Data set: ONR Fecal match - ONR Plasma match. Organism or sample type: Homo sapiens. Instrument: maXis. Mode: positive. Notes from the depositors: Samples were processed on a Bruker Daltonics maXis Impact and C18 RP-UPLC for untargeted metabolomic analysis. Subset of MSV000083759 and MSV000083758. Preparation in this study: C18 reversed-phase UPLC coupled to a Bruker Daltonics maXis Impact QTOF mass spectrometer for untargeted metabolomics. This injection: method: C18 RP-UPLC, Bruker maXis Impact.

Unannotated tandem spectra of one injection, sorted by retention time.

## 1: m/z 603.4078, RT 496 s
m/z 125.097: 4; 140.071: 3; 229.159: 4; 291.157: 4; 317.175: 3; 505.348: 4; 532.268: 6; 583.366: 3; 601.365: 7; 603.409: 100.

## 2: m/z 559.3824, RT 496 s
m/z 109.098: 3; 125.094: 2; 165.090: 3; 273.180: 5; 309.166: 3; 317.172: 3; 519.307: 3; 520.301: 3; 557.353: 7; 559.383: 100.

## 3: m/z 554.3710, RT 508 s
m/z 237.110: 4; 307.156: 3; 551.362: 4; 551.635: 38; 552.299: 4; 552.384: 6; 552.635: 14; 554.372: 100.

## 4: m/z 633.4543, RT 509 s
m/z 109.064: 2; 269.195: 2; 311.291: 3; 425.340: 2; 567.279: 2; 630.409: 2; 631.415: 12; 633.456: 100.

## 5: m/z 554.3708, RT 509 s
m/z 151.111: 5; 221.150: 4; 491.290: 3; 550.636: 5; 551.395: 6; 551.566: 4; 551.633: 62; 552.381: 4; 552.633: 15; 554.372: 100.

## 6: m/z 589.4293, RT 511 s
m/z 81.072: 2; 200.950: 1; 317.171: 2; 411.363: 40; 412.367: 10; 519.263: 6; 558.012: 3; 587.379: 3; 587.550: 19; 589.427: 100.

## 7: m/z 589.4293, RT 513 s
m/z 95.086: 4; 125.057: 4; 317.183: 6; 411.362: 38; 412.367: 7; 413.372: 3; 427.360: 4; 428.359: 3; 471.283: 4; 519.258: 4; 558.015: 8; 586.053: 4; 587.406: 4; 587.547: 44; 589.428: 100.

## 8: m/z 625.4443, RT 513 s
m/z 393.972: 3; 475.996: 3; 477.989: 5; 540.006: 14; 558.017: 5; 622.029: 100; 623.032: 23.

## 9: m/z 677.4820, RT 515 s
m/z 200.951: 11; 226.952: 5; 674.454: 6; 675.392: 9; 677.478: 100.

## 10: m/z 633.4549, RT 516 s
m/z 80.949: 3; 304.912: 4; 631.418: 10; 633.454: 100.

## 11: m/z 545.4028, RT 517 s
m/z 90.975: 2; 109.101: 3; 179.070: 2; 263.174: 2; 401.232: 2; 543.351: 2; 545.404: 100.

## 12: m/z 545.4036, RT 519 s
m/z 128.956: 2; 545.402: 100.

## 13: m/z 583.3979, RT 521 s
m/z 80.948: 4; 455.986: 4; 476.000: 4; 558.020: 12; 581.370: 9; 583.392: 100.

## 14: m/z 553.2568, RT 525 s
m/z 298.348: 3; 419.184: 5; 550.628: 100; 551.635: 51; 553.257: 99.

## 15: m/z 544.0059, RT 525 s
m/z 119.084: 10; 133.086: 10; 177.129: 8; 207.100: 8; 541.379: 8; 544.006: 100.

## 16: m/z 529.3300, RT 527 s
m/z 119.086: 25; 123.081: 8; 209.076: 8; 233.115: 11; 527.338: 9; 529.330: 100.

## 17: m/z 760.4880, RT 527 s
m/z 89.060: 2; 123.043: 2; 133.085: 2; 177.118: 2; 226.951: 2; 757.439: 2; 760.488: 100.

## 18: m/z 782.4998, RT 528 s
m/z 283.265: 12; 779.477: 8; 782.498: 100.

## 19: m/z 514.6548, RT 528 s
m/z 176.961: 13; 512.505: 12; 514.658: 100.

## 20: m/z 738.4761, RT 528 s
m/z 89.062: 1; 124.080: 1; 125.097: 1; 133.086: 2; 283.261: 2; 333.193: 1; 735.420: 2; 735.470: 2; 735.517: 2; 736.463: 1; 738.472: 100.

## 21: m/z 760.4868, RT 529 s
m/z 216.923: 3; 283.264: 7; 377.214: 3; 757.442: 2; 758.468: 3; 760.486: 100.

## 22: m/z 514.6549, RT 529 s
m/z 137.056: 100; 167.106: 77; 256.257: 79.

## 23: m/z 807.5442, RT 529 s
m/z 226.952: 4; 227.128: 4; 738.492: 4; 738.976: 6; 739.476: 4; 739.984: 4; 804.507: 5; 804.999: 3; 805.521: 9; 807.544: 100.

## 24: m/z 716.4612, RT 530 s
m/z 133.086: 1; 188.103: 1; 283.263: 3; 284.265: 1; 714.469: 1; 716.462: 100.

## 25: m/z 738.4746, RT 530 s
m/z 133.086: 1; 177.112: 2; 226.953: 2; 283.260: 4; 669.406: 1; 672.424: 2; 694.949: 1; 735.513: 8; 736.529: 2; 738.473: 100.

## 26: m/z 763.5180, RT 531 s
m/z 694.446: 10; 694.953: 5; 695.447: 4; 738.477: 4; 738.977: 3; 760.488: 41; 760.987: 40; 761.490: 16; 761.997: 7; 763.519: 100.

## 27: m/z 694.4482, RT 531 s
m/z 124.083: 1; 133.086: 2; 226.947: 1; 283.260: 2; 565.110: 1; 691.443: 1; 691.499: 1; 694.448: 100.

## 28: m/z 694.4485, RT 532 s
m/z 89.059: 1; 102.068: 1; 133.088: 1; 144.073: 1; 166.090: 1; 177.112: 1; 226.949: 1; 227.128: 1; 255.125: 1; 283.266: 2; 284.268: 1; 421.239: 1; 691.438: 1; 691.497: 4; 692.450: 1; 692.498: 1; 694.447: 100.

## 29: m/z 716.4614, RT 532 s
m/z 109.102: 1; 133.087: 1; 283.263: 4; 699.187: 1; 713.451: 2; 716.461: 100.

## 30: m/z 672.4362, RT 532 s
m/z 133.085: 2; 283.266: 3; 284.268: 1; 669.421: 1; 670.433: 1; 672.435: 100.

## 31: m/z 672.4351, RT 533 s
m/z 89.059: 1; 133.088: 1; 188.103: 1; 191.112: 1; 283.261: 2; 669.447: 1; 672.435: 100.

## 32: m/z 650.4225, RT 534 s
m/z 89.058: 1; 133.086: 1; 144.077: 1; 177.112: 1; 283.263: 1; 647.381: 1; 647.469: 4; 648.470: 2; 650.422: 100.

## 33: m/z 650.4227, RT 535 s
m/z 133.085: 1; 144.075: 1; 197.082: 1; 589.359: 1; 647.463: 7; 648.474: 4; 650.421: 100.

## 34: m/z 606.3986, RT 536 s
m/z 102.069: 1; 133.087: 1; 200.954: 1; 283.262: 1; 603.446: 10; 604.446: 3; 606.395: 100.

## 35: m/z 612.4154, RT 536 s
m/z 80.948: 3; 283.266: 14; 284.268: 5; 317.172: 5; 427.362: 3; 584.387: 2; 608.900: 5; 609.370: 3; 612.413: 100.

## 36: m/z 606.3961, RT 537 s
m/z 89.059: 1; 133.085: 1; 144.078: 1; 177.109: 1; 200.954: 1; 283.265: 1; 603.443: 8; 604.444: 3; 606.395: 100.

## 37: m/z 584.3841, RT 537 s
m/z 89.060: 1; 283.265: 1; 558.018: 1; 584.383: 100.

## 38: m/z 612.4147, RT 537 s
m/z 123.040: 3; 140.071: 3; 221.116: 2; 283.265: 9; 284.268: 3; 311.295: 3; 315.158: 5; 317.178: 10; 425.341: 3; 584.387: 19; 584.888: 12; 585.390: 3; 609.418: 5; 610.433: 3; 610.598: 3; 612.415: 100.

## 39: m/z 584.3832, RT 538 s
m/z 80.055: 1; 89.059: 1; 181.088: 1; 558.011: 1; 581.385: 1; 584.382: 100.

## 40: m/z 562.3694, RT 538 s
m/z 89.059: 1; 123.042: 1; 133.087: 1; 163.110: 1; 181.082: 1; 261.146: 1; 281.298: 1; 282.280: 5; 299.308: 1; 310.310: 4; 311.315: 1; 327.340: 2; 559.418: 11; 559.520: 1; 560.372: 1; 560.423: 5; 562.370: 100.

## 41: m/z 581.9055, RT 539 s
m/z 133.084: 100; 177.113: 50; 197.078: 48; 235.102: 54; 301.212: 59; 558.015: 99; 578.663: 51; 579.364: 60; 579.468: 37.

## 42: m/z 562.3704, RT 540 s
m/z 133.086: 1; 177.111: 1; 281.297: 1; 282.280: 4; 283.280: 1; 299.311: 1; 309.326: 1; 310.313: 6; 327.334: 1; 421.243: 1; 559.131: 1; 559.418: 11; 560.131: 1; 560.418: 5; 562.369: 100.

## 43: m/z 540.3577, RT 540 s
m/z 89.060: 1; 133.087: 1; 144.076: 1; 200.952: 2; 211.092: 1; 256.266: 1; 285.021: 1; 311.308: 1; 355.074: 1; 356.072: 1; 377.212: 1; 393.222: 1; 537.340: 2; 537.407: 1; 540.355: 100.

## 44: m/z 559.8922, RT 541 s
m/z 133.085: 77; 261.149: 100; 520.300: 85; 557.380: 97; 558.388: 80.

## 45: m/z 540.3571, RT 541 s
m/z 73.048: 1; 89.063: 1; 91.057: 1; 133.087: 1; 177.112: 1; 200.953: 1; 223.067: 2; 224.066: 1; 225.042: 1; 256.260: 1; 267.002: 1; 267.999: 1; 281.055: 1; 285.014: 2; 287.010: 1; 299.064: 2; 355.071: 2; 356.071: 1; 357.066: 1; 393.224: 1; 537.348: 2; 537.585: 1; 538.336: 1; 540.356: 100.

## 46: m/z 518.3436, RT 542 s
m/z 89.060: 2; 133.086: 2; 177.113: 1; 200.953: 1; 299.062: 1; 341.018: 1; 421.240: 1; 499.377: 1; 515.391: 14; 516.338: 1; 516.395: 6; 518.343: 100.

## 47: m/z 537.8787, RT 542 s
m/z 89.059: 16; 133.087: 18; 177.113: 26; 207.030: 18; 223.063: 49; 225.041: 32; 226.049: 13; 266.997: 15; 268.975: 17; 282.049: 15; 282.277: 18; 285.008: 43; 293.172: 13; 299.058: 27; 300.062: 14; 329.091: 31; 355.071: 100; 356.072: 37; 371.106: 14; 525.289: 15; 535.397: 31.

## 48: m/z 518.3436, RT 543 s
m/z 89.061: 1; 128.952: 1; 166.087: 1; 209.080: 1; 361.158: 1; 515.391: 5; 516.391: 2; 518.343: 100.

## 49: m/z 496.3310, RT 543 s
m/z 89.060: 2; 123.040: 2; 128.958: 1; 133.084: 2; 295.157: 1; 493.335: 1; 494.337: 1; 494.562: 3; 496.330: 100.

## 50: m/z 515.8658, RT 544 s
m/z 513.350: 100.

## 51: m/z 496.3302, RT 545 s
m/z 89.059: 3; 133.087: 2; 226.949: 1; 377.216: 1; 493.263: 2; 493.309: 1; 494.566: 7; 496.331: 100.
